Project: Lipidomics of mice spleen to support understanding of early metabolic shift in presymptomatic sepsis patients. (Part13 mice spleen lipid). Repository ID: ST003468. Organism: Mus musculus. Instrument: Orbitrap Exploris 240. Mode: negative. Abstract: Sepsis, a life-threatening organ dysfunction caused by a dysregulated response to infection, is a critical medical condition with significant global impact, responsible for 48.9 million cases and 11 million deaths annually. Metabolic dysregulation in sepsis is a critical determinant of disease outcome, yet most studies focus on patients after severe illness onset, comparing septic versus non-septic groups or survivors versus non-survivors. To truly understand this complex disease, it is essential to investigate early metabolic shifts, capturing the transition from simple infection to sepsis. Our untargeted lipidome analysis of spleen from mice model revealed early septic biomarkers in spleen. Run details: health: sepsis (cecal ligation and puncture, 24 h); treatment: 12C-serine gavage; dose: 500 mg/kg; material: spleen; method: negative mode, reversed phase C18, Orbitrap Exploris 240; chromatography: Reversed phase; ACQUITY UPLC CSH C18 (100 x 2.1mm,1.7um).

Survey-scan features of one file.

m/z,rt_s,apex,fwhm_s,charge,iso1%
986.640,853,1.2e5,5,-,-
985.637,853,1.2e5,4,-,-
1442.165,853,1.2e5,5,-,-
644.850,853,1.1e5,7,-,-
1443.274,853,1.1e5,3,-,-
227.493,853,9.4e4,5,-,-
1420.245,853,6.5e5,5,1,100
995.664,853,4.3e5,5,1,52
1265.229,853,2.8e5,10,1,106
461.116,853,2.5e5,4,-,-
1100.274,853,2.4e5,3,1,86
1063.653,853,2.1e5,4,1,67
445.084,853,1.9e5,4,-,-
989.647,853,1.7e5,5,1,55
581.526,853,1.5e5,6,-,-
1125.622,853,1.2e5,3,-,-
1433.323,853,1.2e5,4,1,135
1131.639,853,1.1e5,4,-,-
914.684,853,1.0e5,5,-,-
446.085,853,9.5e4,3,-,-
1460.199,854,2.5e5,10,1,114
1417.218,854,2.3e5,5,1,38
1130.264,854,2.0e5,5,1,91
876.681,854,1.9e5,4,1,66
808.623,854,1.3e5,5,-,-
1453.256,854,1.2e5,3,-,-
1409.209,854,1.2e5,6,-,-
1471.226,854,1.1e5,4,1,127
1337.275,855,1.9e5,4,-,-
917.648,855,1.8e5,5,-,-
1439.170,855,1.0e5,6,-,-
210.950,855,1.6e5,13,-,-
346.018,855,9.4e4,4,-,-
685.543,856,6.5e5,4,1,35
1307.186,856,4.7e5,23,1,130
249.978,856,4.0e5,286,-,-
756.372,856,4.0e5,3,1,42
766.400,856,3.6e5,3,1,44
757.505,856,3.1e5,3,1,41
226.966,856,2.0e5,234,-,-
